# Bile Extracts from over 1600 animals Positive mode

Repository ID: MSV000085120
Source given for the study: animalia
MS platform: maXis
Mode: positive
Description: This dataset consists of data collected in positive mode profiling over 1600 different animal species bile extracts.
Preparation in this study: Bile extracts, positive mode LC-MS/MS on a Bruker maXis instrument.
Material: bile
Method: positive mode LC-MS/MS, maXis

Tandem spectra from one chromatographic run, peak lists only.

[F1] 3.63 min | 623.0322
393.970 <21>; 413.978 <14>; 415.972 <14>; 455.986 <18>; 475.993 <24>; 477.989 <35>; 540.006 <100>; 541.014 <12>; 558.018 <30>; 623.033 <98>

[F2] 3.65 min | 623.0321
331.953 <12>; 393.970 <23>; 413.977 <15>; 415.971 <14>; 455.988 <19>; 475.991 <19>; 477.990 <41>; 540.006 <100>; 558.017 <32>; 623.030 <90>

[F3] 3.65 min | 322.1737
103.050 <14>; 120.077 <100>; 148.073 <18>; 149.076 <20>; 163.087 <14>; 194.075 <14>; 209.106 <14>; 227.105 <15>; 257.125 <23>; 258.115 <38>

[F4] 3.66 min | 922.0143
120.080 <5>; 129.101 <6>; 199.070 <8>; 229.151 <4>; 299.167 <4>; 347.179 <6>; 347.223 <15>; 399.249 <5>; 521.281 <7>; 922.018 <100>

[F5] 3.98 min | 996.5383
335.236 <15>; 353.246 <16>; 460.250 <16>; 462.266 <100>; 463.268 <26>; 478.260 <50>; 480.273 <35>; 496.271 <74>; 497.275 <23>; 514.283 <42>

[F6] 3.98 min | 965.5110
253.194 <26>; 271.204 <100>; 272.208 <22>; 289.214 <45>; 290.218 <10>; 307.223 <5>; 429.224 <13>; 447.236 <30>; 448.239 <9>; 465.247 <16>

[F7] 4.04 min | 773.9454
337.251 <16>; 338.254 <4>; 462.265 <100>; 463.269 <29>; 464.266 <9>; 480.276 <42>; 481.279 <13>; 498.287 <28>; 499.290 <8>; 516.297 <11>

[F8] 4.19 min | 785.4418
337.249 <17>; 462.266 <100>; 463.268 <27>; 464.265 <10>; 480.275 <38>; 481.276 <11>; 498.287 <24>; 520.271 <21>; 538.280 <87>; 539.285 <25>

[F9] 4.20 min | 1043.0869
462.267 <85>; 463.269 <28>; 480.276 <84>; 498.288 <100>; 499.291 <29>; 516.297 <70>; 538.279 <89>; 539.283 <27>; 1031.595 <72>; 1032.596 <39>

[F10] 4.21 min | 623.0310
331.953 <13>; 393.970 <23>; 413.975 <13>; 415.973 <15>; 455.987 <19>; 475.995 <23>; 477.988 <39>; 540.005 <98>; 558.017 <35>; 623.032 <100>

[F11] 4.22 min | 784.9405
337.250 <19>; 462.264 <100>; 463.268 <35>; 464.266 <11>; 480.276 <47>; 481.278 <14>; 498.286 <24>; 520.269 <20>; 538.279 <96>; 539.283 <34>

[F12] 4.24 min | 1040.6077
462.266 <91>; 463.268 <26>; 480.275 <82>; 498.289 <100>; 499.293 <29>; 516.296 <62>; 521.281 <30>; 538.281 <64>; 1031.592 <68>; 1032.595 <42>

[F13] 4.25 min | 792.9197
337.250 <17>; 462.265 <100>; 463.268 <29>; 464.265 <9>; 480.275 <32>; 481.279 <12>; 498.287 <17>; 538.276 <25>; 539.283 <9>; 554.249 <7>

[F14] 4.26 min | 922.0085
129.105 <2>; 337.241 <6>; 462.271 <15>; 463.271 <6>; 464.274 <2>; 480.270 <5>; 481.271 <2>; 498.279 <3>; 789.985 <3>; 922.011 <100>

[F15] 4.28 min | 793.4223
337.246 <22>; 462.267 <100>; 463.269 <29>; 480.277 <38>; 481.276 <11>; 498.287 <18>; 520.262 <10>; 538.275 <33>; 539.281 <11>; 554.242 <12>

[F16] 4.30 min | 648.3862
104.105 <46>; 184.071 <95>; 258.109 <7>; 337.252 <7>; 397.313 <21>; 398.313 <13>; 415.318 <14>; 416.320 <11>; 630.383 <14>; 648.388 <100>

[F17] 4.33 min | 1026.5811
299.236 <8>; 337.250 <20>; 338.255 <6>; 462.266 <100>; 463.268 <25>; 464.268 <8>; 480.274 <39>; 481.278 <9>; 498.287 <20>; 516.295 <7>

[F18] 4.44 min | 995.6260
339.266 <3>; 442.294 <5>; 460.305 <3>; 464.281 <100>; 465.285 <17>; 478.315 <2>; 482.291 <14>; 483.295 <2>; 496.325 <2>; 500.302 <3>

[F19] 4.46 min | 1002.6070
339.266 <2>; 464.281 <100>; 465.284 <33>; 466.283 <10>; 467.284 <2>; 482.292 <15>; 483.296 <5>; 484.292 <2>; 500.302 <3>; 999.601 <1>

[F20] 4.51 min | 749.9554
126.020 <2>; 201.160 <2>; 339.267 <3>; 464.281 <100>; 465.285 <28>; 466.284 <10>; 467.286 <1>; 482.293 <12>; 483.295 <4>; 500.300 <2>

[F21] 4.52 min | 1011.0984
462.266 <8>; 464.281 <100>; 465.285 <32>; 466.281 <10>; 482.294 <44>; 483.297 <11>; 500.302 <14>; 522.286 <55>; 523.288 <20>; 999.605 <8>

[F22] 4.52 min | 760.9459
464.281 <100>; 465.285 <33>; 466.278 <11>; 482.293 <15>; 483.294 <6>; 486.264 <21>; 504.278 <22>; 505.271 <7>; 522.286 <53>; 523.290 <18>

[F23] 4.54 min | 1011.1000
464.281 <100>; 465.283 <29>; 466.281 <12>; 480.280 <10>; 482.293 <36>; 483.296 <14>; 498.283 <10>; 500.305 <13>; 522.284 <52>; 523.287 <18>

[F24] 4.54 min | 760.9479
412.283 <18>; 430.298 <7>; 464.281 <100>; 465.284 <34>; 466.282 <7>; 482.291 <11>; 486.264 <21>; 504.278 <23>; 522.285 <40>; 523.281 <15>

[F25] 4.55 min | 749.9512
337.249 <7>; 339.269 <4>; 412.284 <27>; 413.289 <7>; 430.293 <13>; 448.306 <5>; 464.280 <100>; 465.285 <30>; 466.278 <12>; 482.292 <10>

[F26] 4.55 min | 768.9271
337.244 <12>; 412.284 <38>; 413.283 <11>; 430.291 <23>; 448.316 <10>; 464.284 <100>; 465.279 <25>; 466.311 <12>; 482.274 <7>; 488.298 <7>

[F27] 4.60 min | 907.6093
337.251 <26>; 354.275 <100>; 355.281 <24>; 372.288 <57>; 373.292 <12>; 390.298 <15>; 408.307 <27>; 464.280 <85>; 465.282 <34>; 466.283 <11>

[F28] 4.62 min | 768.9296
339.269 <6>; 464.281 <100>; 465.285 <27>; 466.278 <10>; 482.295 <10>; 486.264 <5>; 502.225 <5>; 504.271 <5>; 522.285 <18>; 523.288 <5>

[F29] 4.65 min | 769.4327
339.266 <6>; 464.281 <100>; 465.283 <31>; 466.282 <13>; 482.293 <9>; 486.252 <7>; 502.227 <7>; 504.278 <9>; 522.287 <23>; 523.286 <9>

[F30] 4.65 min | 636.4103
126.053 <40>; 138.056 <53>; 144.068 <12>; 159.117 <17>; 168.064 <22>; 184.066 <8>; 186.072 <24>; 204.086 <100>; 207.140 <7>; 229.193 <8>

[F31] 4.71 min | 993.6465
440.315 <100>; 441.319 <29>; 458.324 <56>; 459.328 <19>; 464.282 <64>; 465.285 <11>; 476.335 <43>; 477.339 <15>; 494.345 <81>; 495.351 <26>

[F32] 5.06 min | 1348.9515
414.299 <65>; 415.300 <21>; 432.310 <100>; 433.313 <25>; 434.315 <5>; 450.319 <63>; 451.323 <15>; 472.295 <5>; 899.637 <9>; 900.649 <6>

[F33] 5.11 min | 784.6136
184.071 <100>; 255.213 <12>; 339.263 <7>; 356.298 <19>; 357.296 <8>; 361.228 <10>; 370.240 <8>; 414.299 <14>; 472.322 <8>; 609.285 <7>

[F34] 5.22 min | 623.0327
393.969 <22>; 413.975 <15>; 415.976 <16>; 455.985 <17>; 475.991 <27>; 477.990 <37>; 540.006 <100>; 541.013 <13>; 558.017 <31>; 623.030 <91>

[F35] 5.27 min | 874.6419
411.283 <32>; 413.303 <100>; 414.305 <24>; 429.301 <24>; 431.313 <80>; 432.314 <28>; 482.351 <20>; 484.362 <55>; 485.359 <16>; 487.313 <23>

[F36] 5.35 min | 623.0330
331.948 <14>; 393.966 <18>; 413.976 <14>; 415.970 <12>; 455.987 <19>; 475.993 <20>; 477.991 <36>; 540.006 <100>; 558.018 <33>; 623.032 <97>

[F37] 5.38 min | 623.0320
331.952 <13>; 393.972 <22>; 413.976 <14>; 415.973 <17>; 455.989 <19>; 475.993 <20>; 477.989 <41>; 540.007 <100>; 558.018 <35>; 623.032 <95>

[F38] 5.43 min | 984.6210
104.105 <8>; 184.072 <22>; 450.295 <5>; 451.302 <1>; 459.342 <1>; 463.288 <2>; 468.306 <100>; 469.310 <24>; 470.312 <4>; 481.296 <1>

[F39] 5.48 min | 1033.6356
184.072 <38>; 401.342 <20>; 463.288 <98>; 464.290 <31>; 481.297 <100>; 482.300 <33>; 483.300 <10>; 494.322 <16>; 516.306 <16>; 518.323 <12>

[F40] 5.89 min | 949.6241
104.104 <13>; 184.072 <32>; 185.075 <2>; 478.325 <7>; 479.334 <2>; 496.336 <100>; 497.341 <26>; 498.342 <4>

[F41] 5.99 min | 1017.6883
104.104 <11>; 184.072 <100>; 185.075 <7>; 459.248 <6>; 496.339 <53>; 497.342 <14>; 518.319 <21>; 519.325 <8>; 522.354 <37>; 523.356 <10>

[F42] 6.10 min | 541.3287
104.105 <27>; 140.069 <2>; 146.980 <12>; 184.072 <6>; 339.290 <13>; 441.238 <2>; 483.246 <5>; 485.261 <100>; 486.265 <8>; 504.338 <2>

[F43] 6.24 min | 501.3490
175.144 <12>; 177.128 <9>; 184.072 <36>; 185.075 <33>; 186.074 <18>; 201.159 <15>; 215.176 <12>; 464.267 <9>; 499.314 <8>; 501.353 <100>

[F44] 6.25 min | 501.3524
163.109 <7>; 175.151 <6>; 184.072 <27>; 185.077 <11>; 186.066 <7>; 201.158 <14>; 215.180 <16>; 464.283 <7>; 499.272 <7>; 501.352 <100>

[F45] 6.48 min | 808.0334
146.980 <76>; 184.072 <100>; 421.229 <50>; 487.264 <24>; 546.355 <86>; 547.358 <27>; 605.554 <21>; 627.547 <56>; 751.522 <53>; 752.531 <21>

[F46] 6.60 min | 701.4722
184.071 <72>; 197.189 <19>; 329.256 <31>; 421.233 <23>; 505.292 <100>; 506.276 <23>; 525.444 <11>; 698.426 <28>; 699.424 <14>; 701.477 <86>

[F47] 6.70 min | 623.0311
151.072 <12>; 393.969 <22>; 413.974 <14>; 415.970 <19>; 455.989 <21>; 475.995 <22>; 477.988 <36>; 540.004 <100>; 558.016 <35>; 623.032 <81>

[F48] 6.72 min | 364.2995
111.058 <2>; 126.066 <5>; 139.076 <7>; 153.063 <2>; 153.104 <2>; 171.025 <2>; 225.221 <2>; 294.294 <3>; 336.335 <3>; 364.301 <100>

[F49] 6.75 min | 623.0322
151.073 <24>; 184.072 <22>; 393.971 <21>; 455.988 <19>; 475.979 <16>; 476.000 <15>; 477.990 <31>; 540.006 <100>; 558.014 <35>; 623.035 <87>

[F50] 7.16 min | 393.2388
95.082 <12>; 98.982 <46>; 109.097 <6>; 111.043 <4>; 124.018 <4>; 131.079 <4>; 149.017 <7>; 155.008 <100>; 184.071 <7>; 391.366 <9>

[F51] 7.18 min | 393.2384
95.086 <7>; 98.960 <7>; 98.982 <54>; 110.104 <4>; 123.119 <5>; 154.967 <4>; 155.008 <100>; 156.011 <5>; 184.079 <6>; 239.227 <4>

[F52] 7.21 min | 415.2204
121.101 <4>; 163.016 <6>; 176.992 <18>; 181.027 <4>; 184.073 <7>; 339.219 <17>; 357.232 <7>; 359.245 <5>; 413.323 <100>; 415.216 <25>

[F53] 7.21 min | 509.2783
104.106 <7>; 133.077 <4>; 184.071 <13>; 239.115 <4>; 320.099 <7>; 329.255 <4>; 453.196 <8>; 454.201 <5>; 493.340 <4>; 509.274 <100>

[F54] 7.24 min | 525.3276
95.085 <2>; 104.105 <11>; 168.006 <3>; 184.072 <100>; 185.075 <6>; 224.030 <8>; 339.291 <4>; 341.305 <43>; 342.307 <7>; 506.349 <3>

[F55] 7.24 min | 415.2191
161.126 <4>; 175.112 <6>; 176.992 <12>; 184.071 <5>; 253.196 <3>; 339.220 <4>; 349.206 <4>; 413.224 <7>; 413.323 <100>; 415.218 <16>

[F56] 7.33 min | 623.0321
351.957 <15>; 393.973 <24>; 413.975 <16>; 415.972 <13>; 455.981 <17>; 475.992 <24>; 477.988 <38>; 540.008 <100>; 558.013 <28>; 623.031 <96>

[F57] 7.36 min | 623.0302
331.953 <10>; 393.963 <22>; 415.964 <10>; 455.989 <18>; 475.994 <24>; 477.985 <35>; 540.005 <91>; 541.006 <11>; 558.020 <35>; 623.033 <100>

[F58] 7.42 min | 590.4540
104.065 <8>; 104.103 <76>; 125.002 <9>; 184.071 <100>; 185.076 <6>; 195.109 <6>; 208.210 <5>; 309.116 <5>; 461.266 <9>; 590.448 <28>

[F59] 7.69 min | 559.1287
223.065 <9>; 225.047 <7>; 226.046 <6>; 227.040 <4>; 286.009 <5>; 299.057 <5>; 301.057 <8>; 356.070 <4>; 357.063 <6>; 559.128 <100>

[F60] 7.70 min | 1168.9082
146.980 <10>; 627.533 <8>; 628.537 <4>; 751.526 <21>; 752.529 <10>; 753.531 <3>; 808.573 <5>; 810.597 <100>; 811.601 <51>; 812.605 <13>
